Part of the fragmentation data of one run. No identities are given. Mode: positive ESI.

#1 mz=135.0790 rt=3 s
56.0374 : 2; 83.0242 : 3; 84.0320 : 11; 93.0448 : 100; 94.0526 : 81; 95.0605 : 3; 107.0855 : 2; 135.0792 : 68

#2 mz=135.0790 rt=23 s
56.0374 : 2; 83.0241 : 3; 84.0320 : 10; 93.0448 : 100; 94.0526 : 87; 95.0605 : 2; 135.0792 : 68

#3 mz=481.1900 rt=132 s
70.0656 : 3; 85.0287 : 2; 97.0285 : 2; 107.0492 : 2; 115.0392 : 3; 137.0599 : 100; 138.0630 : 3; 149.0593 : 2; 151.0760 : 2; 161.0598 : 3; 167.0707 : 3; 169.0864 : 3; 221.0598 : 3; 237.0911 : 2; 253.0863 : 2; 265.0861 : 15; 267.1024 : 2; 271.0966 : 3; 285.1120 : 10; 297.1117 : 19; 309.1108 : 2; 315.1222 : 14

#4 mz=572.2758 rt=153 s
81.0337 : 2; 137.0599 : 2; 140.0469 : 3; 155.0705 : 4; 163.0756 : 2; 167.0706 : 4; 177.0913 : 14; 181.0498 : 100; 182.0532 : 3; 193.0861 : 11; 199.0603 : 7; 221.1176 : 5; 325.0916 : 5; 343.1031 : 4

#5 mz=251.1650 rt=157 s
59.0497 : 26; 81.0701 : 37; 85.0650 : 61; 93.0701 : 96; 95.0492 : 26; 95.0857 : 31; 99.0442 : 46; 105.0701 : 34; 107.0857 : 40; 109.0649 : 83; 111.0442 : 31; 111.0806 : 62; 114.0664 : 25; 123.0805 : 86; 125.0962 : 41; 133.1013 : 100; 135.0805 : 38; 145.1013 : 38; 151.0756 : 39; 151.1121 : 52; 169.0864 : 51; 169.1225 : 95; 173.0964 : 33; 175.0757 : 31; 175.1117 : 48; 191.1071 : 33; 233.1180 : 35; 233.1546 : 43

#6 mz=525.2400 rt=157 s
70.0655 : 3; 81.0338 : 4; 85.0286 : 3; 111.0443 : 2; 125.0598 : 4; 131.0492 : 3; 133.0650 : 11; 135.0809 : 2; 137.0599 : 43; 151.0392 : 100; 151.0745 : 4; 152.0427 : 3; 163.0756 : 22; 167.0704 : 4; 169.0499 : 13; 175.0766 : 3; 181.0501 : 3; 181.0854 : 3; 189.0911 : 2; 203.1069 : 2; 213.1115 : 3; 295.0815 : 6; 295.1323 : 6; 313.0921 : 5; 327.1578 : 5; 447.3481 : 2

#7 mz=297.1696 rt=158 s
71.0495 : 24; 81.0701 : 21; 93.0701 : 23; 95.0494 : 27; 95.0857 : 30; 97.0651 : 17; 99.0442 : 40; 107.0492 : 24; 107.0857 : 30; 109.0651 : 36; 109.0762 : 48; 109.1011 : 17; 111.0806 : 28; 121.1014 : 20; 123.0806 : 28; 125.0600 : 23; 125.0962 : 28; 133.0649 : 20; 135.0806 : 25; 139.0755 : 23; 149.0962 : 23; 153.0913 : 51; 167.0702 : 22; 219.1381 : 17; 237.1109 : 20; 261.1485 : 26; 279.1598 : 35; 297.1675 : 100

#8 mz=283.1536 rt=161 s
71.0496 : 26; 81.0702 : 6; 83.0495 : 5; 93.0701 : 8; 95.0492 : 6; 95.0856 : 10; 97.0650 : 10; 99.0442 : 100; 101.0599 : 7; 107.0857 : 6; 109.0650 : 7; 109.1013 : 6; 119.0858 : 6; 123.0806 : 11; 125.0599 : 16; 135.0806 : 7; 137.0963 : 10; 139.0755 : 8; 147.0806 : 7; 155.1069 : 6; 161.0962 : 7; 165.0913 : 22; 183.1019 : 27; 205.1226 : 6; 207.1020 : 18; 247.1332 : 7; 265.1433 : 10; 283.1517 : 71

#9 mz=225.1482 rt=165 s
71.0496 : 18; 81.0701 : 6; 93.0700 : 7; 95.0492 : 11; 95.0857 : 7; 97.0650 : 6; 99.0442 : 27; 99.0805 : 6; 107.0493 : 9; 107.0856 : 11; 109.0649 : 8; 119.0857 : 11; 121.1013 : 8; 123.0806 : 11; 127.0755 : 6; 133.1013 : 9; 137.0963 : 28; 147.1171 : 9; 149.0964 : 21; 161.0964 : 14; 165.1277 : 12; 171.0808 : 8; 179.1069 : 11; 189.0913 : 29; 189.1275 : 17; 207.1044 : 12; 207.1383 : 100; 225.1467 : 62

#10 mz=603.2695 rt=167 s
165.0913 : 3; 207.1016 : 2; 227.0592 : 15; 245.0699 : 97; 246.0727 : 3; 263.0803 : 59; 268.0865 : 2; 415.1646 : 100; 416.1679 : 7

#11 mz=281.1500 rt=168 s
107.0492 : 100; 108.0525 : 3; 121.0649 : 7; 133.0649 : 57; 145.0649 : 5; 147.0806 : 33; 159.0807 : 2; 161.0963 : 14; 173.0964 : 2; 187.1119 : 35; 281.1528 : 8

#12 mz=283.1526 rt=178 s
71.0496 : 15; 93.0700 : 15; 95.0492 : 14; 95.0856 : 19; 97.0650 : 15; 99.0442 : 75; 101.0598 : 40; 107.0857 : 16; 109.0649 : 16; 109.1014 : 11; 111.0805 : 12; 119.0856 : 12; 121.0285 : 13; 123.0804 : 14; 137.0962 : 29; 155.1068 : 16; 159.1172 : 12; 161.0963 : 13; 163.1120 : 14; 165.0912 : 13; 167.1069 : 12; 187.1118 : 16; 205.1225 : 53; 223.1332 : 78; 229.1227 : 13; 247.1329 : 58; 265.1435 : 92; 283.1516 : 100

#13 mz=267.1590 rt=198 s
81.0701 : 36; 85.0651 : 30; 93.0701 : 34; 95.0857 : 37; 97.0650 : 24; 99.0442 : 56; 101.0599 : 26; 105.0700 : 24; 107.0857 : 37; 109.0650 : 32; 111.0807 : 25; 119.0857 : 32; 121.1014 : 49; 123.0807 : 34; 133.1013 : 24; 135.0806 : 33; 145.1014 : 31; 149.0965 : 29; 155.1069 : 23; 163.1122 : 28; 167.1068 : 25; 171.1170 : 22; 189.1276 : 29; 191.1068 : 31; 209.1176 : 46; 231.1387 : 33; 249.1483 : 64; 267.1570 : 100

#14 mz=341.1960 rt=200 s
69.0703 : 40; 71.0496 : 56; 81.0703 : 65; 93.0701 : 79; 95.0493 : 50; 95.0857 : 80; 97.0651 : 51; 99.0443 : 100; 101.0599 : 47; 107.0858 : 73; 109.0650 : 94; 109.1012 : 44; 111.0805 : 76; 119.0856 : 54; 121.1014 : 42; 123.0807 : 62; 125.0601 : 44; 125.0963 : 71; 127.0756 : 42; 127.1119 : 98; 135.0807 : 72; 137.0601 : 59; 141.0911 : 43; 153.0915 : 60; 155.1069 : 80; 165.0914 : 43; 305.1746 : 56; 341.1929 : 67

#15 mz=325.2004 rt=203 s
71.0496 : 44; 81.0701 : 56; 83.0494 : 88; 93.0700 : 51; 95.0492 : 45; 95.0857 : 62; 97.0650 : 36; 99.0441 : 100; 99.0805 : 39; 107.0857 : 62; 109.0649 : 59; 109.1013 : 55; 111.0806 : 45; 119.0858 : 41; 121.1012 : 39; 123.0805 : 66; 125.0962 : 65; 127.0755 : 38; 127.1117 : 34; 133.1012 : 38; 135.0807 : 46; 137.0964 : 42; 145.1014 : 39; 149.0963 : 43; 163.1121 : 33; 289.1794 : 62; 307.1899 : 64; 325.1991 : 89

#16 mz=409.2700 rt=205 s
69.0340 : 39; 71.0495 : 55; 81.0700 : 47; 85.0650 : 85; 93.0700 : 61; 95.0492 : 68; 95.0857 : 71; 97.0649 : 54; 99.0442 : 99; 107.0857 : 100; 109.0649 : 83; 109.1012 : 46; 111.0808 : 58; 119.0856 : 45; 121.1013 : 66; 123.0805 : 82; 125.0963 : 92; 127.0757 : 51; 133.1010 : 47; 135.0804 : 55; 137.0960 : 51; 145.1010 : 37; 149.0960 : 56; 153.0916 : 55; 155.1067 : 55; 165.0913 : 52; 167.1069 : 42; 183.1019 : 48

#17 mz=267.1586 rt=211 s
71.0496 : 44; 81.0702 : 34; 85.0651 : 100; 93.0701 : 32; 95.0856 : 40; 97.0650 : 40; 99.0441 : 47; 107.0856 : 38; 109.0650 : 29; 109.1013 : 24; 111.0806 : 49; 119.0857 : 28; 121.1014 : 51; 123.0806 : 37; 125.0962 : 23; 127.1120 : 89; 133.1013 : 24; 135.0808 : 23; 139.1120 : 59; 145.1013 : 25; 155.1070 : 62; 163.1120 : 32; 181.1226 : 39; 209.1169 : 38; 231.1386 : 34; 249.1477 : 49; 249.1852 : 26; 267.1573 : 58

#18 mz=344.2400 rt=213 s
59.0497 : 100; 71.0495 : 42; 81.0701 : 57; 85.0650 : 41; 93.0700 : 54; 95.0493 : 43; 95.0857 : 71; 97.0648 : 41; 99.0442 : 90; 107.0856 : 72; 109.0649 : 49; 109.1013 : 44; 111.0805 : 38; 119.0855 : 37; 121.1013 : 38; 123.0807 : 67; 125.0600 : 56; 125.0963 : 63; 135.0804 : 37; 139.0755 : 52; 141.0913 : 37; 143.1068 : 43; 163.1120 : 55; 223.0971 : 36; 223.1326 : 43; 291.1950 : 97; 309.1692 : 53; 309.2056 : 73

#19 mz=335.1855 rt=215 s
67.0547 : 6; 71.0496 : 7; 81.0702 : 13; 85.0651 : 7; 93.0701 : 12; 95.0493 : 8; 95.0857 : 21; 97.0647 : 9; 99.0443 : 10; 105.0701 : 8; 107.0856 : 13; 109.0650 : 11; 109.1012 : 8; 111.0803 : 9; 119.0857 : 9; 121.1015 : 9; 123.0806 : 13; 125.0964 : 11; 133.1015 : 9; 135.0804 : 9; 137.0962 : 7; 147.1169 : 9; 149.0962 : 7; 151.1122 : 8; 153.0913 : 7; 317.1737 : 8; 317.2110 : 10; 335.1829 : 100

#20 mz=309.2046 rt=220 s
57.0341 : 17; 71.0495 : 29; 81.0701 : 19; 83.0494 : 21; 93.0700 : 21; 95.0857 : 22; 99.0442 : 73; 99.0805 : 20; 107.0856 : 26; 109.0649 : 35; 119.0857 : 17; 123.0806 : 28; 125.0962 : 23; 127.1119 : 42; 133.1012 : 17; 135.0806 : 17; 137.0961 : 20; 145.1013 : 18; 149.0962 : 17; 153.0911 : 17; 155.1069 : 23; 163.1120 : 27; 193.1226 : 19; 205.1226 : 97; 223.1332 : 71; 273.1852 : 28; 291.1944 : 73; 309.2039 : 100

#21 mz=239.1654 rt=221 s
71.0496 : 43; 81.0701 : 88; 83.0858 : 40; 89.0599 : 46; 93.0701 : 54; 95.0494 : 64; 95.0858 : 70; 99.0442 : 66; 99.0805 : 58; 105.0336 : 100; 105.0699 : 42; 107.0855 : 70; 109.0649 : 52; 109.1014 : 59; 119.0856 : 62; 121.1012 : 51; 123.0808 : 48; 125.0961 : 67; 133.1013 : 75; 135.0806 : 57; 141.0909 : 65; 153.0913 : 83; 163.0757 : 99; 193.1585 : 59; 195.1379 : 85; 221.1186 : 51; 221.1539 : 96; 239.1626 : 70

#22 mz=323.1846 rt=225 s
71.0496 : 42; 81.0701 : 36; 89.0598 : 31; 93.0700 : 22; 95.0856 : 42; 99.0442 : 31; 99.0805 : 19; 105.0701 : 22; 107.0857 : 35; 109.0649 : 25; 109.1012 : 20; 123.0805 : 29; 125.0964 : 22; 133.1014 : 19; 135.0806 : 28; 137.1327 : 26; 147.1172 : 20; 149.0963 : 21; 151.0969 : 27; 153.0915 : 33; 155.1433 : 45; 161.0961 : 21; 175.1119 : 23; 197.0786 : 27; 259.1692 : 27; 287.1631 : 19; 305.1739 : 33; 323.1835 : 100

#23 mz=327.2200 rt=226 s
59.0497 : 68; 71.0860 : 48; 81.0702 : 83; 83.0494 : 42; 85.0652 : 45; 93.0701 : 100; 95.0493 : 43; 95.0856 : 86; 99.0442 : 63; 99.0805 : 54; 107.0857 : 94; 109.0649 : 65; 109.1013 : 63; 111.0807 : 59; 119.0856 : 44; 121.1014 : 71; 123.0805 : 81; 125.0962 : 69; 127.0755 : 44; 133.1013 : 50; 135.0805 : 53; 137.0600 : 46; 149.0964 : 55; 153.0912 : 87; 155.1068 : 49; 167.1069 : 45; 273.1846 : 56; 291.1950 : 97

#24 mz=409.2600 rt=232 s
71.0496 : 26; 81.0702 : 22; 83.0494 : 21; 85.0650 : 35; 95.0493 : 20; 95.0857 : 24; 97.0650 : 22; 99.0441 : 45; 107.0858 : 31; 109.0651 : 25; 109.1014 : 20; 111.0804 : 23; 121.1014 : 20; 123.0807 : 32; 125.0962 : 38; 127.0754 : 20; 127.1118 : 22; 135.0805 : 21; 149.0966 : 22; 153.0915 : 21; 155.1068 : 21; 163.1120 : 23; 165.0910 : 22; 183.1019 : 19; 205.1224 : 25; 223.1332 : 20; 391.2510 : 20; 409.2581 : 100

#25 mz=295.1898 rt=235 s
69.0703 : 27; 71.0496 : 31; 81.0701 : 45; 93.0701 : 48; 95.0857 : 65; 99.0442 : 44; 99.0805 : 33; 107.0857 : 50; 109.0650 : 33; 109.1014 : 38; 111.0806 : 24; 119.0857 : 31; 121.1013 : 47; 123.0807 : 38; 125.0599 : 39; 125.0965 : 25; 127.1119 : 37; 133.1012 : 37; 135.0808 : 25; 135.1171 : 25; 147.1173 : 24; 149.0965 : 25; 163.1122 : 33; 173.1326 : 30; 209.1176 : 100; 277.1798 : 43; 277.2167 : 33; 295.1884 : 57

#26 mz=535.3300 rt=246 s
59.0497 : 12; 71.0495 : 11; 81.0702 : 13; 93.0701 : 14; 95.0492 : 10; 95.0858 : 10; 97.0649 : 10; 99.0442 : 15; 107.0857 : 17; 109.1013 : 11; 111.0805 : 9; 121.1016 : 9; 123.0807 : 21; 125.0963 : 25; 133.1011 : 10; 135.0805 : 9; 137.0961 : 10; 145.1013 : 9; 149.0964 : 10; 184.0733 : 8; 227.1282 : 8; 309.1664 : 11; 333.2047 : 8; 335.1826 : 15; 379.2097 : 11; 393.2252 : 10; 419.2429 : 8; 535.3325 : 100

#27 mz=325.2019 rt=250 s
71.0496 : 42; 71.0859 : 40; 81.0702 : 55; 93.0701 : 44; 95.0856 : 76; 99.0443 : 81; 99.0806 : 49; 107.0492 : 68; 107.0856 : 60; 109.0649 : 45; 109.1015 : 55; 111.0806 : 40; 119.0856 : 42; 121.1012 : 48; 123.0808 : 60; 125.0964 : 45; 133.0650 : 44; 135.0810 : 41; 137.0964 : 46; 147.0802 : 38; 149.0960 : 47; 153.0915 : 38; 161.0962 : 61; 203.1071 : 39; 261.1847 : 39; 289.1794 : 100; 307.1895 : 81; 325.1986 : 86

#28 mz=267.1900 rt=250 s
69.0703 : 40; 71.0495 : 40; 71.0860 : 71; 81.0702 : 100; 85.0651 : 52; 93.0701 : 77; 95.0856 : 79; 97.0649 : 41; 99.0443 : 64; 99.0805 : 79; 105.0700 : 45; 107.0856 : 86; 109.0649 : 82; 109.1013 : 63; 111.0806 : 67; 119.0857 : 60; 121.1013 : 67; 123.0804 : 62; 133.1014 : 60; 139.1118 : 47; 147.1171 : 39; 149.0962 : 49; 163.1119 : 42; 191.1068 : 45; 209.1174 : 72; 231.1386 : 49; 249.1483 : 79; 249.1850 : 85

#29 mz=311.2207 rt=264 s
67.0548 : 37; 71.0495 : 49; 71.0860 : 38; 81.0702 : 72; 93.0701 : 56; 95.0857 : 83; 99.0442 : 64; 99.0805 : 53; 107.0857 : 71; 109.1012 : 57; 119.0858 : 42; 121.1013 : 53; 123.0806 : 51; 123.1169 : 52; 124.1125 : 38; 125.0962 : 61; 127.1121 : 54; 133.1012 : 53; 135.0806 : 38; 135.1170 : 45; 137.0962 : 39; 149.0962 : 41; 155.1069 : 47; 159.1173 : 37; 163.1107 : 62; 202.1073 : 35; 275.2004 : 77; 293.2108 : 100

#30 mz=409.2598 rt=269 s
69.0703 : 16; 71.0495 : 24; 81.0701 : 36; 83.0493 : 19; 85.0651 : 17; 93.0699 : 28; 95.0493 : 17; 95.0857 : 41; 97.0649 : 17; 99.0442 : 39; 107.0857 : 35; 109.0646 : 29; 109.1014 : 26; 111.0807 : 17; 119.0858 : 24; 121.1014 : 25; 123.0805 : 30; 125.0963 : 38; 127.0757 : 22; 127.1117 : 22; 133.1012 : 23; 135.0807 : 18; 145.1014 : 17; 147.1171 : 21; 149.0965 : 20; 151.1122 : 17; 155.1067 : 16; 409.2601 : 100

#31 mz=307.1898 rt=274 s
59.0497 : 13; 69.0703 : 8; 81.0702 : 13; 83.0859 : 11; 93.0701 : 15; 95.0856 : 14; 97.0650 : 7; 97.1013 : 9; 99.0445 : 8; 107.0858 : 18; 109.1014 : 18; 119.0857 : 8; 121.1014 : 9; 123.0806 : 10; 125.0963 : 11; 127.1119 : 16; 133.1012 : 9; 134.0963 : 11; 135.0807 : 14; 147.1170 : 10; 151.1120 : 9; 153.0910 : 8; 209.1539 : 9; 243.1749 : 9; 245.0707 : 9; 289.1794 : 23; 289.2158 : 8; 307.1885 : 100

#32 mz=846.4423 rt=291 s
69.0339 : 4; 107.0856 : 5; 119.0856 : 100; 120.0889 : 2; 129.0546 : 3; 135.0805 : 30; 147.0653 : 3; 281.1381 : 4; 415.2119 : 12

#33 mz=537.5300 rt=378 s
81.0702 : 3; 95.0857 : 3; 133.1015 : 3; 281.2947 : 27; 282.2787 : 100; 283.2824 : 5; 299.3053 : 20; 537.5351 : 3

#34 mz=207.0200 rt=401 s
73.0652 : 14; 83.0605 : 4; 93.9910 : 2; 115.9642 : 100; 116.0530 : 3; 122.0716 : 8; 123.0662 : 2; 123.0789 : 3; 123.0916 : 2; 124.0869 : 5; 133.9748 : 46; 137.0821 : 20; 147.0809 : 4; 148.0872 : 3; 149.0967 : 4; 156.9904 : 10; 161.0964 : 3; 163.0976 : 3; 164.0926 : 3; 165.0774 : 4; 165.1137 : 13; 165.9912 : 4; 166.9853 : 2; 179.0928 : 5; 184.0014 : 10; 189.1277 : 2

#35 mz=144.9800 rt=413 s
62.9296 : 16; 103.9557 : 10; 121.9663 : 100; 144.9823 : 8

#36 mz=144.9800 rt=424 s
62.9295 : 16; 103.9557 : 12; 121.9663 : 100; 144.9823 : 7

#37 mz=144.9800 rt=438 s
62.9295 : 17; 103.9557 : 12; 121.9662 : 100; 144.9823 : 7

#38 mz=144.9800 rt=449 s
62.9295 : 15; 103.9556 : 12; 121.9662 : 100; 144.9822 : 6

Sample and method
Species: Homo sapiens
Instrument: Q Exactive
Study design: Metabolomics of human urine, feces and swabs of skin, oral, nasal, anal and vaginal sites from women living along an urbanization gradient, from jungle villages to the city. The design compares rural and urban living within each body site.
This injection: material: oral cavity; extract: ethanol-water (9:1); clinical group: healthy; method: C18 positive ESI, Q Exactive
Data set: Amerindians UrbanizationGradient
Repository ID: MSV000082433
